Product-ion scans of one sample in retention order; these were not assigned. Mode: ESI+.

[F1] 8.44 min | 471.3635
'471.3654': 100
'469.3670': 8
'469.3350': 5
'469.2863': 2
'468.3260': 2
'429.2806': 3
'425.3442': 2
'409.3136': 2
'307.1133': 3
'251.0535': 2
'187.0368': 5
'119.0882': 2
'109.1027': 3

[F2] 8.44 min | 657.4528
'657.4548': 100
'655.9275': 1
'655.4439': 4
'655.3836': 1
'655.0876': 1
'654.7407': 1
'654.4285': 2
'653.9120': 1
'653.8592': 1
'611.4122': 1
'139.0802': 1

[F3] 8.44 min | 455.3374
'455.3350': 100
'453.3344': 7
'453.2455': 2
'452.3138': 4
'437.3422': 4
'395.3401': 2
'269.2224': 2
'149.1325': 2
'147.1182': 3
'109.1015': 3

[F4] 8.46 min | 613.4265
'613.4282': 100
'611.9087': 15
'611.4066': 24
'610.4196': 2
'610.3457': 1
'474.2976': 1
'427.3613': 2
'317.1721': 4

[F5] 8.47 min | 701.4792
'701.4808': 100
'699.9570': 1
'699.4567': 3
'699.3661': 1
'698.4852': 2
'698.3787': 1
'697.9631': 1
'697.9150': 1
'554.3663': 1
'438.7877': 1
'409.7631': 1
'337.1061': 1
'184.0751': 1
'177.1113': 1

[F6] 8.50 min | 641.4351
'641.4371': 100
'639.9194': 1
'639.5438': 1
'639.4515': 5
'639.4154': 5
'638.9359': 1
'638.5562': 1
'638.4114': 3
'637.9114': 1
'621.4236': 1
'325.1998': 2
'305.1577': 3
'175.1356': 1
'117.0919': 1

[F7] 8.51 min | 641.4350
'641.4356': 100
'639.4380': 3
'638.9191': 1
'638.5526': 1
'638.4262': 2
'637.9036': 1
'389.2500': 1
'325.1985': 1
'313.1991': 1
'305.1574': 2
'211.0984': 1
'117.0925': 1
'115.0759': 1

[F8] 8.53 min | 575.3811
'575.3809': 100
'573.4247': 15
'572.5311': 4
'572.4126': 11
'572.3611': 4
'440.3092': 3
'406.2188': 8
'337.1054': 12
'279.2315': 4
'261.1467': 4
'261.1110': 6
'161.1354': 4
'147.1173': 4
'107.0875': 4

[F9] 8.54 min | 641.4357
'641.4358': 100
'639.4407': 2
'639.3613': 1
'638.9188': 1
'638.4317': 1
'447.2899': 1
'325.1999': 1
'305.1567': 1
'175.1338': 1

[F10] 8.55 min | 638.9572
'637.4484': 100
'636.5656': 53
'636.4460': 56
'635.4252': 46
'563.3746': 20
'447.2936': 28
'389.2490': 38
'325.1999': 36
'305.1591': 27
'303.1404': 35
'233.1717': 24
'175.1332': 32
'117.0919': 64
'115.0756': 28

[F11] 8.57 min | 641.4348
'641.4353': 100
'639.4352': 1
'639.4037': 1
'638.9173': 1
'638.4271': 1
'563.3699': 1
'389.2569': 1
'325.2001': 1
'305.1580': 1
'117.0924': 1

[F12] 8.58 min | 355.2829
'355.2808': 100
'222.9105': 5

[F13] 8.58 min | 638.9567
'637.4399': 100
'636.5687': 44
'636.4844': 29
'636.4169': 45
'635.4273': 40
'571.3876': 28
'563.3796': 17
'505.3279': 28
'447.2939': 22
'389.2520': 27
'337.1064': 17
'305.1575': 25
'175.1314': 28
'117.0919': 22

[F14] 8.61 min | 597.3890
'597.3922': 100
'595.8528': 5
'595.4364': 20
'595.3613': 12
'594.8828': 7
'594.5128': 9
'594.3532': 7
'577.5837': 7
'576.5693': 10
'575.3931': 6
'574.3854': 8
'312.3308': 6
'261.1304': 33
'259.1180': 6

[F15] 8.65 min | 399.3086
'399.3091': 100
'397.3210': 5
'396.4577': 5
'109.1018': 20

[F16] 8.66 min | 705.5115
'705.5103': 100
'703.9568': 4
'703.4904': 22
'702.5215': 11
'702.4799': 10
'543.4446': 4
'542.4445': 17
'540.4606': 3
'366.1403': 5
'365.1345': 38
'337.1023': 4
'226.9514': 6
'184.0732': 27
'158.9654': 3

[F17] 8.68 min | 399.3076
'399.3080': 100
'109.1016': 26
'81.0702': 4

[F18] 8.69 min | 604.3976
'604.4009': 100
'602.4301': 14
'601.8923': 4
'601.4256': 35
'479.2541': 3
'428.2288': 3
'365.1365': 5
'337.1007': 3
'262.1327': 3
'261.1148': 2
'147.1191': 3
'101.0614': 4

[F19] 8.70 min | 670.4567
'670.4560': 100
'668.4762': 3
'668.4332': 3
'667.9373': 1
'667.8994': 1
'667.7026': 1
'667.5080': 7
'667.4472': 6
'667.2134': 1
'666.9446': 1
'653.5703': 1
'652.5582': 1
'355.2810': 1
'117.0896': 1

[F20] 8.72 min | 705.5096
'705.5129': 100
'703.4981': 28
'703.4407': 20
'702.5146': 18
'702.4613': 14
'671.4585': 8
'670.9568': 19
'670.4515': 31
'542.4359': 15
'540.4625': 18
'366.1331': 14
'365.1350': 77
'226.9516': 17
'184.0728': 40

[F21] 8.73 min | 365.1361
'365.1361': 100
'243.0992': 5
'226.9540': 5
'163.0794': 3
'159.1219': 5
'158.9648': 6
'105.0342': 4
'90.9777': 10

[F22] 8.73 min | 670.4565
'670.4573': 100
'668.5069': 1
'668.4481': 1
'667.9425': 1
'667.8828': 1
'667.5078': 2
'667.4538': 2
'667.3902': 2
'667.2034': 1
'447.2946': 1
'389.2487': 1
'175.1338': 1
'117.0908': 1

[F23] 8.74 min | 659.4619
'659.4705': 56
'657.4825': 100
'656.9407': 25
'656.5073': 16
'656.4427': 34
'563.3739': 21
'505.3362': 17
'447.2965': 20
'389.2502': 22
'305.1595': 21
'233.1752': 18
'175.1347': 30
'157.1049': 15
'117.0903': 39

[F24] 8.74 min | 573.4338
'573.4328': 100
'571.8635': 2
'571.4205': 10
'570.4265': 3
'557.4519': 3
'443.3307': 1
'365.1394': 2
'337.1064': 4
'262.1130': 1
'261.1103': 3
'147.1198': 2

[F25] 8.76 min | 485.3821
'485.3823': 100
'483.3542': 4

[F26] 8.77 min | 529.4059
'529.4092': 100
'527.3860': 7
'142.1585': 2
'133.1034': 2

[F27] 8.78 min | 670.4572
'670.4583': 100
'667.5051': 1
'667.4357': 1
'447.2910': 1
'407.2067': 1
'389.2504': 1
'175.1333': 1
'117.0921': 1

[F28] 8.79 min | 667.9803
'665.4953': 82
'665.4578': 100
'665.4348': 86
'664.5859': 38
'664.4687': 98
'621.4179': 56
'505.3387': 75
'447.2995': 69
'389.2547': 71
'331.2093': 48
'313.1997': 63
'233.1744': 38
'175.1352': 51
'117.0912': 78

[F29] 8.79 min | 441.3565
'441.3571': 100
'439.5015': 9
'438.4938': 11
'240.9159': 4
'107.0855': 4

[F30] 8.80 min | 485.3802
'485.3832': 100
'483.3677': 6
'483.3282': 3
'482.5240': 2
'445.3100': 2

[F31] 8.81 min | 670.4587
'670.4583': 100
'668.4638': 1
'667.5079': 1
'667.4454': 1
'563.3789': 1
'447.2936': 1
'407.2034': 1
'389.2500': 1
'175.1344': 1
'117.0918': 1

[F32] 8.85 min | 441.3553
'439.5094': 66
'439.3495': 47
'439.3193': 18
'438.5018': 93
'438.3442': 100
'287.2422': 24
'240.9194': 19
'235.1698': 15
'191.1818': 18
'159.1176': 13
'149.0966': 17
'135.1163': 19
'119.0872': 14
'95.0884': 13

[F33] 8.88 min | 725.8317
'725.8325': 100
'723.5085': 9
'723.3857': 4
'722.4735': 5
'722.3867': 2
'706.4915': 4
'659.4232': 4
'621.3228': 4
'594.3194': 2
'525.3524': 3
'496.8249': 3
'438.2871': 2
'380.2468': 3
'337.1063': 3

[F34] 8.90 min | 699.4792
'699.4781': 100
'697.9646': 6
'697.5340': 4
'697.4617': 11
'696.9519': 5
'696.7717': 3
'696.4480': 8
'679.5886': 7
'678.5812': 8
'459.3232': 7
'430.3357': 7
'349.1814': 5
'226.9498': 5
'184.0744': 5

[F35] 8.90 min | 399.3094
'399.3088': 100
'397.3296': 8
'365.3334': 4
'175.1060': 8
'159.1156': 7

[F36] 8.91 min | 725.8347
'725.8322': 100
'723.5165': 6
'723.4656': 5
'722.9766': 3
'722.4744': 5
'659.4214': 3
'525.8517': 2
'525.3481': 3
'496.3315': 4
'467.3119': 2
'447.2928': 3
'438.2896': 3
'389.2539': 3
'387.2473': 3

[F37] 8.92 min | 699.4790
'699.4783': 100
'697.9684': 3
'697.4653': 4
'696.9401': 2
'696.5925': 2
'696.4507': 3
'679.5884': 2
'678.5803': 4
'459.3244': 2
'430.3327': 3
'349.1823': 2
'337.1012': 1
'226.9512': 2
'184.0748': 2

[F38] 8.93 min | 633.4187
'633.4207': 100
'631.8699': 6
'631.5801': 4
'631.4269': 50
'630.9163': 10
'630.5615': 4
'630.4544': 15
'630.4144': 19
'608.7059': 6
'608.3760': 5
'608.0507': 7
'337.1011': 5
'226.9538': 15
'158.9645': 11

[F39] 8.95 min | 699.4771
'699.4782': 100
'697.9605': 1
'697.4571': 2
'696.4615': 1
'679.5863': 1
'679.4547': 1
'678.5798': 2
'505.3342': 1
'447.2947': 1
'430.3288': 1
'389.2523': 1
'226.9509': 1
'175.1332': 1
'117.0931': 1

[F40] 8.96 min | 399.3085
'399.3101': 100
'397.2936': 7
'383.3287': 5
'175.1183': 4

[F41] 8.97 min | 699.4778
'699.4784': 100
'697.4637': 1
'696.4501': 1
'679.5830': 1
'678.5854': 1
'563.3752': 1
'505.3368': 1
'447.2937': 1
'430.3330': 1
'389.2520': 1
'117.0929': 1

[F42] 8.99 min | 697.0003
'695.4653': 50
'694.4596': 98
'693.4568': 100
'679.5824': 20
'679.4568': 22
'678.5828': 50
'621.4227': 27
'563.3802': 32
'505.3396': 41
'447.2908': 57
'430.3351': 20
'389.2540': 29
'175.1331': 31
'117.0911': 29

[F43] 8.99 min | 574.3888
'574.3885': 100
'572.4266': 30
'571.4162': 46
'555.4488': 8
'389.3351': 5
'365.1347': 6
'337.1073': 13
'277.2168': 4
'261.1078': 9
'175.1513': 5
'161.1326': 5
'159.1180': 4
'137.1345': 4
'93.0697': 8

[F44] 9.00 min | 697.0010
'695.4639': 57
'694.4600': 93
'693.4568': 100
'679.5900': 34
'679.4613': 23
'678.5832': 78
'621.4159': 36
'563.3759': 45
'505.3349': 45
'447.2954': 39
'430.3339': 32
'389.2506': 54
'175.1335': 43
'117.0920': 56

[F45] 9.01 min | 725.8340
'725.8333': 100
'723.4926': 4
'723.4108': 3
'722.9907': 3
'722.4876': 4
'722.2330': 2
'706.1495': 2
'621.3309': 2
'593.3358': 2
'525.3546': 2
'467.3122': 2
'438.2895': 2
'389.2516': 2
'337.1083': 2

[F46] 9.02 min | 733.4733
'731.5153': 19
'730.9818': 6
'730.5506': 5
'730.4482': 5
'707.9609': 6
'700.9777': 15
'700.4829': 53
'699.9807': 100
'699.4777': 99

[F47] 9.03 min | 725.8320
'725.8342': 100
'723.5688': 2
'723.5078': 4
'723.3962': 4
'722.4818': 4
'706.4914': 2
'679.4677': 2
'637.3693': 2
'505.3369': 2
'447.2997': 2
'409.2712': 2
'389.2514': 2
'380.2441': 2
'186.1263': 2

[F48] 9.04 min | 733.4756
'731.5305': 15
'731.4527': 9
'730.8281': 8
'730.4967': 8
'707.9745': 5
'707.4608': 6
'700.9820': 13
'700.4833': 32
'699.9791': 70
'699.4806': 100
'117.0928': 6

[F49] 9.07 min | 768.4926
'768.4937': 100
'766.5225': 6
'766.4737': 5
'766.4144': 4
'766.0192': 6
'765.5325': 12
'765.4535': 6
'765.0143': 5
'735.9888': 5
'725.8406': 5
'699.9706': 4
'699.4761': 6
'337.1042': 11
'226.9538': 5

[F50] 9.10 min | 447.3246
'447.3244': 100
'445.3392': 5
'445.2703': 9
'445.2379': 12
'444.3379': 17
'389.1732': 9
'259.0328': 5
'179.0664': 6

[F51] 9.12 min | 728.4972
'728.4995': 82
'726.8361': 12
'726.5034': 31
'726.1674': 70
'725.9839': 6
'725.8339': 100
'725.4987': 83
'724.9729': 12

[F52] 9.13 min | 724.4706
'724.4684': 100
'722.4772': 11
'721.4752': 10
'679.4556': 9
'621.3224': 14
'599.4257': 7
'593.3358': 8
'505.3338': 11
'447.2941': 7
'438.2910': 9
'389.2514': 9
'380.2502': 7
'371.2412': 7
'117.0924': 7

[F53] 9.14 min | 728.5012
'728.4995': 100
'726.8370': 7
'726.5025': 21
'726.1696': 35
'725.9846': 2
'725.8345': 54
'725.7437': 3
'725.4987': 46
'724.9699': 6

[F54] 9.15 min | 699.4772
'699.4764': 100
'697.9600': 6
'697.5916': 5
'697.4686': 10
'696.9558': 10
'696.5880': 8
'696.4667': 14
'680.5873': 5
'679.5864': 19
'678.5808': 34
'431.3391': 5
'430.3328': 14
'226.9516': 14
'112.0758': 4

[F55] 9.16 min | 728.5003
'728.5009': 100
'726.8356': 4
'726.5037': 11
'726.1696': 23
'725.9805': 2
'725.8344': 30
'725.4999': 29
'724.9684': 3

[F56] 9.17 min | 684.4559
'684.4556': 100
'682.5316': 4
'682.4474': 6
'681.9473': 11
'681.4451': 26
'680.9439': 35
'667.2094': 2
'661.9529': 4
'661.4499': 6
'367.1429': 3
'366.1421': 4
'339.1159': 3
'338.1083': 5
'337.1054': 2

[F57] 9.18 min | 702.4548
'702.4565': 100
'700.7196': 11
'700.5624': 5
'700.4773': 48
'700.2214': 15
'699.9757': 44
'699.4775': 75
'698.9636': 6
'431.3358': 7
'365.1355': 17
'226.9522': 11
'158.9636': 7
'137.1074': 5
'99.0813': 5

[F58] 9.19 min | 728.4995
'728.5005': 100
'726.8382': 3
'726.5025': 8
'726.1694': 15
'725.8348': 22
'725.4986': 17
'724.9681': 1

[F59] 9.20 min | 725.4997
'725.4984': 100
'723.3961': 7
'679.4582': 3
'621.4163': 5
'563.3774': 4
'505.3382': 4
'447.2930': 7
'389.2483': 5
'313.1981': 3
'233.1748': 4
'186.1262': 4
'175.1352': 4
'157.1037': 5
'117.0911': 5

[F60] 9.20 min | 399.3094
'399.3087': 100
'397.2910': 4
'159.1148': 7
'147.1159': 3
'145.1045': 6
'133.1006': 3

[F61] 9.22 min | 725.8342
'725.8339': 100
'723.3950': 2
'680.4626': 2
'679.4615': 3
'621.4205': 4
'563.3787': 4
'505.3344': 4
'467.3161': 2
'447.2946': 5
'389.2506': 4
'337.1042': 2
'186.1254': 2
'175.1333': 3
'117.0913': 4

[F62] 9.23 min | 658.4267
'658.4307': 100
'656.6974': 19
'656.4410': 20
'656.1919': 32
'655.9448': 41
'655.5505': 5
'655.4514': 22
'655.3420': 7
'626.4382': 5
'619.4312': 7
'226.9521': 6
'177.1119': 6
'158.9648': 8

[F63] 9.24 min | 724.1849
'722.4933': 40
'721.4849': 42
'680.4647': 40
'679.4594': 60
'621.4145': 70
'563.3738': 70
'505.3340': 79
'467.3079': 60
'447.2950': 100
'409.2669': 58
'389.2518': 78
'337.1055': 56
'175.1334': 58
'117.0921': 79

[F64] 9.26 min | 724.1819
'722.4807': 53
'721.4725': 62
'679.4620': 59
'621.4173': 70
'563.3757': 69
'505.3363': 80
'496.3322': 47
'467.3091': 44
'447.2942': 100
'389.2547': 60
'337.1036': 91
'233.1756': 49
'175.1348': 50
'117.0923': 54

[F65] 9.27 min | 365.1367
'365.1370': 100
'300.8834': 5
'243.1019': 7
'226.9560': 6
'158.9649': 23
'90.9775': 36

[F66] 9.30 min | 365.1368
'365.1373': 100
'300.8879': 12
'243.1009': 5
'226.9467': 5
'158.9656': 28
'90.9780': 28

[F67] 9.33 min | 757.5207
'757.5214': 100
'755.5635': 2
'755.5071': 2
'754.5052': 2
'753.9927': 1
'737.4930': 1
'728.9996': 1
'728.5035': 1
'621.4199': 1
'563.3810': 1
'447.2934': 1
'186.1247': 1
'175.1345': 1
'117.0913': 1

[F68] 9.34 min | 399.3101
'399.3086': 100
'397.2986': 4
'129.9909': 3

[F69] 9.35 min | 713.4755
'713.4771': 100
'711.5335': 7
'711.4800': 5
'710.4770': 5
'709.9549': 7
'679.4612': 5
'525.3505': 5
'505.3309': 5
'496.3305': 5
'467.3067': 5
'447.2903': 6
'438.2872': 5
'409.2709': 6
'389.2529': 5

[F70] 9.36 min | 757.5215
'757.5220': 100
'755.5695': 1
'755.5029': 1
'754.4982': 1
'753.9941': 1
'737.5027': 1
'621.4247': 1
'563.3765': 1
'505.3392': 1
'447.2935': 1
'389.2527': 1
'186.1254': 1
'175.1331': 1
'117.0908': 1

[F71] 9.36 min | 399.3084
'399.3102': 100
'397.2920': 4
'129.9879': 5

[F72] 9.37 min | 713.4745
'713.4770': 100
'711.4778': 9
'711.2247': 6
'710.4760': 7
'679.4557': 5
'621.4203': 5
'505.3365': 5
'467.3107': 6
'447.2977': 5
'438.2905': 6
'409.2653': 7
'389.2529': 7
'262.2563': 6
'99.0805': 5

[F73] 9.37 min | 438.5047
'438.5066': 100
'437.2357': 4

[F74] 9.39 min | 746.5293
'737.5038': 10
'726.8329': 10
'726.5046': 28
'726.1686': 60
'725.8346': 100
'725.4990': 84
'679.4633': 10
'621.4197': 12
'563.3801': 20
'505.3342': 22
'447.2924': 19
'389.2531': 19
'175.1339': 13
'117.0914': 22

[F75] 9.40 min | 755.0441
'753.5406': 71
'753.5034': 60
'752.5179': 53
'751.5175': 79
'737.5048': 51
'679.4617': 63
'621.4213': 85
'563.3781': 72
'505.3365': 90
'447.2968': 100
'389.2501': 80
'186.1250': 43
'175.1343': 42
'117.0917': 71

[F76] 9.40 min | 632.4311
'632.4330': 100
'630.9245': 4
'630.5637': 3
'630.4929': 5
'630.4205': 9
'630.0789': 3
'629.7372': 5
'629.5007': 9
'629.4249': 9
'477.3600': 3
'226.9520': 26
'158.9656': 10
'90.9782': 3

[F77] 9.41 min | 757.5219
'757.5218': 100
'621.4193': 1
'563.3785': 1
'505.3364': 1
'447.2928': 1
'389.2515': 1
'117.0922': 1

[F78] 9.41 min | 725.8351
'725.8348': 100
'679.4610': 1
'621.4171': 1
'554.8752': 1
'554.3796': 1
'525.3495': 1
'496.3330': 2
'467.8149': 1
'467.3103': 2
'447.2989': 1
'438.2909': 2
'409.2703': 1
'389.2526': 1
'380.2487': 1

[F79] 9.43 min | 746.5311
'744.8494': 11
'744.5074': 10
'737.5034': 13
'726.5053': 27
'726.1685': 56
'725.8333': 88
'725.5001': 100
'679.4611': 12
'621.4174': 14
'563.3779': 20
'505.3335': 26
'447.2941': 28
'389.2532': 22
'117.0924': 20

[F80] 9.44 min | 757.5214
'757.5221': 100
'679.4630': 1
'621.4199': 1
'563.3763': 1
'505.3365': 1
'447.2938': 1
'389.2538': 1
'117.0921': 1

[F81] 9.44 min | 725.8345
'725.8348': 100
'722.4886': 1
'679.4568': 1
'621.4225': 1
'525.8571': 1
'505.3357': 1
'496.3324': 1
'467.8105': 1
'467.3128': 2
'447.2935': 1
'438.2903': 2
'409.7767': 1
'409.2677': 1
'389.2506': 1

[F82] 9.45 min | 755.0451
'753.5058': 46
'752.5120': 50
'751.5158': 60
'737.4964': 43
'679.4627': 68
'621.4193': 65
'563.3767': 62
'505.3368': 86
'447.2934': 95
'389.2522': 100
'331.2119': 41
'175.1359': 49
'157.1048': 41
'117.0915': 51

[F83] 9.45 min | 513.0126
'513.0135': 100
'510.5890': 25
'509.5807': 17
'226.9533': 13
'90.9784': 9

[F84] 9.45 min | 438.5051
'438.5048': 100
'436.3887': 4
'240.9185': 2
'128.9553': 2

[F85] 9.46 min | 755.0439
'753.5058': 73
'752.5305': 65
'752.4969': 48
'751.5193': 97
'737.5011': 50
'680.4639': 36
'679.4604': 40
'621.4144': 63
'563.3769': 69
'505.3338': 69
'448.2974': 37
'447.2946': 100
'389.2525': 75
'186.1239': 56

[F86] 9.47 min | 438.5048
'438.5062': 100
'437.2376': 3

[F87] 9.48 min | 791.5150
'789.8816': 24
'789.5434': 50
'789.2075': 62
'788.8728': 47
'788.5422': 10
'788.0463': 15
'787.5466': 21
'759.5266': 6
'759.0252': 20
'758.5216': 49
'758.0239': 100
'757.5203': 98
'756.5180': 8
'725.8398': 6

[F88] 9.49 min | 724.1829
'722.4882': 32
'721.9907': 29
'721.4878': 76
'720.9908': 100
'720.4866': 58
'679.4644': 16
'621.4188': 17
'505.3379': 16
'496.8367': 16
'496.3332': 20
'467.3101': 35
'447.2878': 17
'438.2918': 27
'409.2673': 26

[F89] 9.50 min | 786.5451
'786.5438': 100
'785.0179': 4
'784.7820': 5
'784.5984': 5
'784.5272': 11
'784.2758': 9
'784.1821': 2
'784.0237': 10
'783.5972': 6
'783.5248': 3
'758.5374': 2
'758.0258': 10
'757.5236': 14
'486.2645': 4

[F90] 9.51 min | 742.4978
'742.4974': 100
'740.8498': 6
'740.5735': 6
'740.5117': 14
'740.1809': 12
'739.5540': 9
'739.4946': 7
'725.8417': 11
'725.7270': 4
'725.4961': 20
'563.3811': 4
'505.3349': 5
'447.2942': 5
'117.0917': 5

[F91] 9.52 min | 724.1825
'721.4888': 56
'720.9906': 100
'720.4897': 77
'621.4171': 29
'563.3788': 25
'525.3563': 27
'496.3343': 37
'467.3117': 45
'447.2935': 39
'438.2891': 34
'409.2684': 35
'389.2546': 30
'380.2483': 47
'351.2293': 32

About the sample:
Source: Homo sapiens
Mass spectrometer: impact
Preparation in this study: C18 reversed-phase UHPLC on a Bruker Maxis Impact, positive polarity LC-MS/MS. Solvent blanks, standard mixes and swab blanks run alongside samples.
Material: Stool
Method: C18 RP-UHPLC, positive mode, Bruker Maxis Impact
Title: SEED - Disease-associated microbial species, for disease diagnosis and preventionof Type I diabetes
